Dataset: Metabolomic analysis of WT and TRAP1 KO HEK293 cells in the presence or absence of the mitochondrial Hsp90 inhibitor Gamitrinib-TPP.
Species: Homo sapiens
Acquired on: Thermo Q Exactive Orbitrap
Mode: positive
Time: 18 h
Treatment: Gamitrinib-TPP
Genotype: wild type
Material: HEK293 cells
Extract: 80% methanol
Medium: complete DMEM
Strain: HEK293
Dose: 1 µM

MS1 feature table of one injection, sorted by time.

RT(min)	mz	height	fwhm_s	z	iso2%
21.25	118.050	1.6e4	14	-	-
21.32	142.948	1.6e5	4	-	-
21.34	212.095	8.2e4	8	-	-
21.34	175.119	8.0e4	8	1	-
21.34	128.954	3.3e4	5	-	-
21.34	327.008	2.9e4	5	-	-
21.34	352.909	2.7e4	7	-	-
21.34	140.002	2.6e4	8	-	-
21.34	158.013	2.6e4	5	-	-
21.34	142.035	2.5e4	8	-	-
21.34	425.931	2.5e4	7	-	-
21.34	262.907	2.4e4	7	-	-
21.34	198.944	1.7e4	5	-	-
21.37	164.930	4.3e4	7	-	-
21.37	186.034	3.3e4	5	-	-
21.37	308.091	3.2e4	5	-	-
21.37	176.962	3.1e4	7	-	-
21.37	318.939	1.9e4	5	-	-
21.45	154.159	1.3e5	8	-	-
21.45	142.074	1.3e5	8	-	-
21.45	89.060	9.7e4	14	-	-
21.45	91.073	9.5e4	8	-	-
21.45	74.046	8.7e4	22	-	-
21.45	108.081	6.0e4	5	-	-
21.47	164.092	2.7e5	15	-	-
21.47	128.107	2.7e5	15	-	-
21.47	131.107	2.6e5	15	-	-
21.47	190.108	2.6e5	18	-	-
21.47	220.081	2.5e5	11	-	-
21.47	219.097	2.3e5	11	-	-
21.47	130.159	2.3e5	15	-	-
21.47	174.076	2.1e5	11	-	-
21.47	141.091	2.0e5	15	-	-
21.47	130.123	1.8e5	21	-	-
21.47	160.097	1.7e5	13	-	-
21.47	136.125	1.7e5	15	-	-
21.47	179.142	1.6e5	14	-	-
21.47	250.191	1.6e5	14	-	-
21.47	191.066	1.6e5	11	-	-
21.47	190.071	1.6e5	5	-	-
21.47	191.142	1.6e5	8	-	-
21.47	140.058	1.5e5	5	-	-
21.47	125.095	1.4e5	14	-	-
21.47	217.082	1.4e5	10	-	-
21.47	141.085	1.4e5	22	-	-
21.47	235.092	1.4e5	10	-	-
21.47	236.076	1.3e5	14	-	-
21.47	219.134	1.3e5	14	-	-
21.47	142.050	1.3e5	17	-	-
21.47	211.131	1.3e5	15	-	-
21.47	127.050	1.2e5	5	-	-
21.47	218.139	1.1e5	13	-	-
21.47	109.063	1.1e5	14	-	-
21.47	169.085	1.1e5	15	-	-
21.47	78.046	9.3e4	14	-	-
21.47	247.129	9.0e4	10	-	-
21.47	208.045	9.0e4	10	-	-
21.47	171.095	8.9e4	17	-	-
21.47	137.060	8.8e4	20	-	-
21.47	180.086	8.8e4	10	-	-
21.47	79.029	7.4e4	9	-	-
21.47	198.136	7.0e4	15	-	-
21.47	128.143	7.0e4	19	-	-
21.47	192.149	6.8e4	15	-	-
21.47	207.032	6.1e4	22	-	-
21.47	236.113	6.1e4	9	-	-
21.47	172.133	5.7e4	22	-	-
21.50	150.103	2.7e5	11	-	-
21.50	153.127	2.4e5	22	-	-
21.50	166.097	2.4e5	13	-	-
21.50	144.113	2.3e5	5	-	-
21.50	225.043	2.2e5	14	-	-
21.50	181.108	1.6e5	20	-	-
21.50	197.165	1.3e5	15	-	-
21.50	236.176	1.3e5	15	-	-
21.50	171.149	1.3e5	17	-	-
21.50	166.123	1.2e5	14	-	-
21.50	234.196	1.1e5	15	-	-
21.50	182.092	1.1e5	19	-	-
21.50	235.204	1.0e5	15	-	-
21.50	259.190	9.8e4	23	-	-
21.50	226.118	9.1e4	9	-	-
21.50	167.106	8.4e4	20	-	-
21.50	222.160	8.3e4	14	-	-
21.50	142.110	8.0e4	15	-	-
21.50	140.107	7.3e4	19	-	-
21.50	155.143	7.2e4	14	-	-
21.50	149.045	6.9e4	6	-	-
21.50	207.055	6.5e4	19	-	-
21.50	170.154	6.5e4	9	-	-
21.50	153.066	5.8e4	13	-	-
21.50	159.065	5.7e4	18	-	-
21.50	180.159	5.4e4	14	-	-
21.50	113.133	5.3e4	9	-	-
21.52	144.077	2.4e5	10	-	-
21.52	155.093	2.4e5	17	-	-
21.52	169.108	2.0e5	10	-	-
21.52	156.113	1.9e5	11	-	-
21.52	82.048	1.7e5	22	-	-
21.52	130.061	1.7e5	20	-	-
21.52	152.118	1.6e5	19	-	-
21.52	248.059	1.6e5	14	-	-
21.52	183.124	1.5e5	10	-	-
21.52	171.124	1.5e5	19	-	-
21.52	300.061	1.1e5	22	-	-
21.52	198.087	8.3e4	10	-	-
21.52	116.058	8.0e4	22	-	-
21.52	301.058	7.0e4	9	-	-
21.52	177.077	6.9e4	20	-	-
21.52	204.123	6.2e4	6	-	-
21.52	209.140	5.8e4	10	-	-
21.54	201.087	2.7e5	11	-	-
21.54	189.123	2.7e5	11	-	-
21.54	176.092	2.6e5	20	-	-
21.54	171.076	2.1e5	15	-	-
21.54	170.092	2.0e5	14	-	-
21.54	126.055	1.9e5	13	-	-
21.54	140.118	1.9e5	19	-	-
21.54	205.082	1.8e5	10	-	-
21.54	177.123	1.8e5	13	-	-
21.54	174.087	1.7e5	14	-	-
21.54	229.118	1.6e5	13	-	-
21.54	206.103	1.6e5	18	-	-
21.54	127.123	1.5e5	10	-	-
21.54	221.113	1.3e5	10	-	-
21.54	214.118	1.3e5	11	-	-
21.54	218.113	1.3e5	10	-	-
21.54	231.097	1.3e5	10	-	-
21.54	201.123	1.2e5	10	-	-
21.54	185.128	1.2e5	10	-	-
21.54	233.113	1.2e5	10	-	-
21.54	204.098	1.2e5	10	-	-
21.54	186.076	1.1e5	11	-	-
21.54	163.079	1.1e5	10	-	-
21.54	125.107	1.1e5	13	-	-
21.54	200.139	1.1e5	9	-	-
21.54	153.102	1.1e5	15	-	-
21.54	245.113	1.1e5	10	-	-
21.54	199.071	1.0e5	11	-	-
21.54	156.066	9.9e4	10	-	-
21.54	185.140	9.8e4	6	-	-
21.54	230.113	9.6e4	10	-	-
21.54	140.071	9.5e4	18	-	-
21.54	227.103	9.5e4	8	-	-
21.54	263.123	9.2e4	10	-	-
21.54	222.097	9.2e4	10	-	-
21.54	212.139	8.6e4	10	-	-
21.54	145.134	8.5e4	15	-	-
21.54	154.086	7.8e4	18	-	-
21.54	196.108	7.7e4	13	-	-
21.54	232.129	7.3e4	10	-	-
21.54	157.133	7.2e4	8	-	-
21.54	202.071	7.0e4	11	-	-
21.54	123.091	6.5e4	15	-	-
21.54	169.134	6.4e4	17	-	-
21.54	137.107	6.2e4	10	-	-
21.54	138.055	5.5e4	17	-	-
21.56	114.103	2.7e5	11	-	-
21.56	157.061	2.2e5	15	-	-
21.56	168.113	2.1e5	11	-	-
21.56	111.055	1.7e5	17	-	-
21.56	136.062	1.7e5	19	-	-
21.56	142.061	1.7e5	18	-	-
21.56	108.056	1.6e5	13	-	-
21.56	109.076	1.6e5	19	-	-
21.56	96.068	1.4e5	15	-	-
21.56	100.051	1.3e5	19	-	-
21.56	157.108	1.0e5	9	-	-
21.56	171.087	8.6e4	15	-	-
21.56	179.129	8.0e4	17	-	-
21.56	392.287	8.0e4	22	-	-
21.56	154.061	7.9e4	18	-	-
21.56	151.061	7.3e4	22	-	-
21.56	300.079	7.0e4	14	-	-
21.56	168.077	6.5e4	22	-	-
21.56	373.322	6.3e4	23	-	-
21.58	102.066	2.7e5	11	-	-
21.58	100.087	2.6e5	13	-	-
21.58	149.095	2.6e5	13	-	-
21.58	202.118	2.1e5	11	-	-
21.58	158.081	1.7e5	17	-	-
21.58	72.044	1.6e5	14	-	-
21.58	204.087	1.4e5	11	-	-
21.58	172.097	1.3e5	13	-	-
21.58	216.134	1.3e5	10	-	-
21.58	204.134	1.2e5	10	-	-
21.58	169.122	1.2e5	20	-	-
21.58	71.060	1.2e5	15	-	-
21.58	118.061	1.2e5	10	-	-
21.58	231.134	1.2e5	10	-	-
21.58	193.082	1.1e5	10	-	-
21.58	244.129	1.0e5	9	-	-
21.58	206.113	1.0e5	10	-	-
21.58	172.072	1.0e5	17	-	-
21.58	174.112	9.0e4	11	-	-
21.58	199.108	9.0e4	10	-	-
21.58	158.118	8.7e4	13	-	-
21.58	202.082	8.7e4	6	-	-
21.58	203.139	8.6e4	9	-	-
21.58	221.077	8.6e4	10	-	-
